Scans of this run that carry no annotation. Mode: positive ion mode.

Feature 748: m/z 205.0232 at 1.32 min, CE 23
205.0231 999
88.9782 380
49.0367 142
163.8670 119

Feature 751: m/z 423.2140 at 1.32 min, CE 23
423.2138 999
318.0563 106
193.1177 102
89.9190 91
80.0805 91
405.0907 86
119.8667 85
53.0672 85
393.0312 84
303.0962 77

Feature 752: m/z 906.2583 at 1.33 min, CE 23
429.0888 999
355.0707 696
202.0887 558
658.0708 395
139.0936 373
167.1618 332
325.2130 331
110.9486 327
191.9160 317
114.8959 310

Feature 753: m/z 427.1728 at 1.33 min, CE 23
427.1727 999
385.0751 238
374.0146 204
74.0112 199
81.9762 190
57.0029 184
349.2642 181
79.9119 172

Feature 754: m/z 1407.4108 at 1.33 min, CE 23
670.7547 999
632.1491 759
152.1562 727
151.9199 686
522.2092 655
165.9250 641
179.1658 640
618.2551 634
351.7621 619

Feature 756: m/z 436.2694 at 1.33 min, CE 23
330.3955 999
320.9055 936
212.0863 851
274.8018 832
236.2852 799
320.0739 794
208.9401 775

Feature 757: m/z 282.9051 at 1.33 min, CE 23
97.0444 999
97.0404 989
141.0096 957
209.9047 922

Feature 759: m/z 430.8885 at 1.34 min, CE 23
361.0244 999
226.8957 235
81.8963 227

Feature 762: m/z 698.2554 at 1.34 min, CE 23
295.1031 999
221.0847 667
239.0944 585
369.1230 533
287.9038 302
313.1120 301
577.0248 293
417.9138 285
290.8761 284
167.1533 267

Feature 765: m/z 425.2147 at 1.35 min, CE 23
425.2152 999
180.8836 309
89.9162 238

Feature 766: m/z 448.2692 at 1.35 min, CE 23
165.4449 999
315.2647 956
64.3611 955
438.7132 923
92.5358 908
56.3281 848
433.5627 840
64.7618 829
55.4306 787

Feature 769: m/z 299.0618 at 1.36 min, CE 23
299.0611 999
225.1285 691
81.9329 548
70.0316 524

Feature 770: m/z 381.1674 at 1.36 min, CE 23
381.1671 999
145.3203 69
92.3255 67
92.3217 65
101.8285 62
233.2750 59
90.3911 59
70.5567 58
70.6443 57
149.5997 56

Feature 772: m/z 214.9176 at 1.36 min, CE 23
214.9181 999
186.9228 541
204.9342 462
50.0394 300
174.0662 287
148.0610 282
93.0976 263
185.2099 261

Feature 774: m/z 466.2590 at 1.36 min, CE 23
74.2342 999
77.2871 935
61.5422 922
452.0408 901
226.8755 808
52.2076 790
133.4842 783
57.4297 778
203.0988 771
52.4729 750

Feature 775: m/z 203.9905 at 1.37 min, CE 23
203.9908 999
88.9782 200
195.1317 121
47.0590 120

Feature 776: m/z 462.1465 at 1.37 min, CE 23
104.8970 999
131.8621 969
133.8577 960
269.1875 903
85.9550 827

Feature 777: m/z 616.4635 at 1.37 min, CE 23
367.3662 999
126.0279 973
133.0859 953
515.9617 939
261.7637 917
216.9629 844
72.0084 826
103.9981 805

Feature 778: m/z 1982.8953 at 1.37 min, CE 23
656.6355 999
271.4871 982
648.3101 901
325.3997 867
547.6947 844
150.2110 837
517.1120 762
270.6781 742

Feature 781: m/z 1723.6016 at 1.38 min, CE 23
202.0656 999
1471.9232 722
1350.9586 645
861.5632 642
1279.2078 585
162.5577 578
452.9298 576
333.3380 570
159.6835 558
323.2775 553

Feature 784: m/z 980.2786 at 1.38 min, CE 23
202.0887 999
111.9536 641
531.7894 606
732.2463 605
867.3367 604
842.9113 571
586.0010 482

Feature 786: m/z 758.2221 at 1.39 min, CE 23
299.0615 999
429.0886 675
503.1079 635
359.0280 478
355.0701 446
415.0362 382
281.0506 296
239.0948 193
221.0847 142
149.0451 118

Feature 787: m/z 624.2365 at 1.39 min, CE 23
239.0954 999
369.1213 874
530.3517 840
295.1047 827
123.0746 801
362.7229 723
226.9778 722
332.9418 674
241.8777 663
107.8528 620

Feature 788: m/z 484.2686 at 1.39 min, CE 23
484.2740 999
139.1539 579
435.0131 465
182.0133 463
88.8619 440
324.9179 434
116.0858 426
102.9069 422

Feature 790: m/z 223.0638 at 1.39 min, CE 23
223.0638 999
202.0656 184
212.0958 139
70.1039 115

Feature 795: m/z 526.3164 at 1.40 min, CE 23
144.1527 999
400.7407 999
519.6844 939
131.0526 871

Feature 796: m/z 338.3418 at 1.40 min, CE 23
338.3419 999
235.1495 200
71.0889 184
185.1414 175

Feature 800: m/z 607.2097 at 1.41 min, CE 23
256.8211 999
254.8244 536
409.1330 457
418.4532 399
260.2871 391
174.8915 387
178.0744 380
65.9908 368
104.1076 363

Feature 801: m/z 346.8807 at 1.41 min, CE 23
343.3539 999
182.7031 996
124.7184 947
55.8074 888
53.3922 877
50.0852 873
189.6019 873
80.3420 867
77.0385 831

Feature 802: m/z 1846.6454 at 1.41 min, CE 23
1805.9290 999
468.5734 948
316.2643 934
461.0037 914
166.3368 883

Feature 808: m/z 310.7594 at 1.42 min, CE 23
80.9479 999
82.9452 759
204.2528 617
202.7908 568
221.9940 556
287.8621 547
116.0032 509

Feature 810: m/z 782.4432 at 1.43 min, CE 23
432.6936 999
430.6969 763
490.6525 687
548.6108 647
550.6077 436
488.6550 371
434.6906 301
372.7381 264
606.5690 264
546.6135 245

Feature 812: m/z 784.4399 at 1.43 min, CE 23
432.6936 999
550.6077 661
434.6907 575
490.6519 526
430.6966 382
548.6112 353
608.5671 295
552.6039 230
256.8203 222
374.7346 222

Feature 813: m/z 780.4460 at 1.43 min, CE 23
430.6965 999
548.6105 701
488.6551 697
432.6931 508
546.6138 488
490.6524 468
428.7003 345
256.8206 284
606.5682 284
372.7377 284

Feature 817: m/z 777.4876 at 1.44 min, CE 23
488.6566 999
430.6976 903
428.7002 578
546.6129 458
254.8233 361
486.6613 332
213.9907 256
188.8018 250
464.9269 234
170.9528 229

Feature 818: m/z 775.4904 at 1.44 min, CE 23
119.1086 999
156.1233 959
591.7396 942
283.9876 883
126.1115 835

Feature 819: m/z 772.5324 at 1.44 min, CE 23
239.0951 999
424.6800 777
422.6833 774
80.9479 729
515.8931 696
160.8882 666
135.0242 626
209.1053 598
105.0018 594

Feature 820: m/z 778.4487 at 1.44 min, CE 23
430.6963 999
428.7000 797
488.6544 752
546.6140 717
604.5728 442
486.6599 432
254.8238 328
370.7408 293
544.6189 283
372.7380 252

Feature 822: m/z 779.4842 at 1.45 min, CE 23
430.6967 999
488.6554 688
548.6119 565
432.6954 448
490.6517 419
546.6133 392
428.6998 352
256.8215 303
606.5681 184
254.8251 177

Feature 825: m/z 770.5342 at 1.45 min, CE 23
663.6032 999
368.9479 922
485.4451 916
414.0473 890
361.2127 861
247.2918 845
584.4464 833
403.3192 762

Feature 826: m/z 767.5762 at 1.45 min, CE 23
202.0887 999
735.5985 647
604.7067 645
250.0261 613
280.7037 599
117.0399 593

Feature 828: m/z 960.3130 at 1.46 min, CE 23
668.5210 999
550.6091 816
666.5222 799
608.5637 751
548.6102 635
784.4386 398
432.6946 340
610.5642 339
552.6050 325
434.6909 304

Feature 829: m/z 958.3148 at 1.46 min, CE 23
666.5238 999
548.6108 836
550.6077 652
606.5706 618
490.6511 572
664.5264 545
782.4388 442
668.5248 430
432.6940 407
546.6133 400

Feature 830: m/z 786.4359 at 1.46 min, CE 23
434.6904 999
432.6936 882
552.6042 616
550.6080 574
436.6877 367
374.7347 329
258.8174 294
490.6531 282
256.8213 256
610.5651 251

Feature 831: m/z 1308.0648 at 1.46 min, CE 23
782.4423 999
780.4449 688
784.4392 659
958.3146 208
778.4473 160
786.4371 152
956.3155 111
1016.2745 63
960.3148 56
666.5240 51

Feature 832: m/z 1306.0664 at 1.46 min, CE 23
780.4454 999
782.4420 975
778.4474 358
784.4391 313
956.3195 198
958.3195 126
954.3180 93
786.4413 57
664.5275 52
776.4545 47

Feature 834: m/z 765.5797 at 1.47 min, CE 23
202.0888 999
437.8465 617
494.3943 562
101.9838 552
420.1530 487

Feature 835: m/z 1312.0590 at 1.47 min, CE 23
784.4388 999
786.4352 828
782.4421 730
788.4321 277
780.4459 222
960.3085 169
958.3181 99
962.3115 91
1020.2684 64
790.4323 61

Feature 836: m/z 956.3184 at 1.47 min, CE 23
664.5270 999
548.6093 704
546.6151 601
606.5684 569
666.5250 561
488.6553 454
782.4423 409
662.5364 379
432.6928 375
430.6968 361

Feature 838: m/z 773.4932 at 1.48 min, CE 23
662.4100 999
156.9473 997
281.8736 922
174.7850 911
146.9692 894
236.0651 874

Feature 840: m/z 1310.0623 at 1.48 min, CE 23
784.4388 999
782.4415 875
786.4362 475
780.4445 334
960.3123 134
958.3165 134
788.4356 69
778.4476 66
956.3162 57
666.5251 48

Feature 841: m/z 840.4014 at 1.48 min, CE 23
782.4388 999
548.6105 740
784.4398 555
780.4473 518
490.6515 467
432.6948 453
664.5302 335
430.6977 327
202.0887 325
138.9064 305

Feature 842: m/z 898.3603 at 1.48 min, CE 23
548.6104 999
546.6133 599
432.6936 475
488.6562 400
664.5260 396
430.6979 380
490.6509 324
666.5202 289
550.6083 273
606.5702 268

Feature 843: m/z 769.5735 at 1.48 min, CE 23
160.8071 999
519.6199 901
517.6708 812
164.0246 810

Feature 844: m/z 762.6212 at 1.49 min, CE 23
431.0869 999
302.0605 919
728.2653 911
450.2519 870
275.2866 822
152.1805 812
214.9790 726

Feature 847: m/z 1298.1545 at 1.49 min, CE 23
782.4420 999
780.4443 806
784.4388 600
786.4376 271
776.4514 250
956.3221 229
778.4473 225
958.3156 208
960.3117 150
788.4329 128

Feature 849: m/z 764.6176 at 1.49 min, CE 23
531.0701 999
132.0947 889
103.7699 879
381.6210 869
383.6180 844
162.6911 787

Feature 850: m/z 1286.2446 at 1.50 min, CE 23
956.3196 999
780.4478 859
782.4456 579
778.4462 498
954.3228 444
958.3168 433
784.4418 291
786.4315 215
802.3057 212
964.3071 206

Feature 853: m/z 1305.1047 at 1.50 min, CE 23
782.4422 999
780.4443 714
784.4398 661
778.4476 433
786.4359 336
960.3126 189
958.3170 180
956.3160 161
202.0887 81
954.3169 73

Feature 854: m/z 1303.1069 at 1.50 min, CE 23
782.4415 999
780.4449 991
784.4380 659
778.4481 499
956.3171 376
786.4368 213
958.3174 203
788.4305 94
954.3227 85
952.3243 84

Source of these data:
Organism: Homo sapiens
Instrument: Thermo Orbitrap Exploris 240
Material: cultured fibroblast cells
Time: 24 hours post infection
Strain: HFF-hTERT fibroblasts
Treatment: HCMV infection (TB40/E-GFP)
This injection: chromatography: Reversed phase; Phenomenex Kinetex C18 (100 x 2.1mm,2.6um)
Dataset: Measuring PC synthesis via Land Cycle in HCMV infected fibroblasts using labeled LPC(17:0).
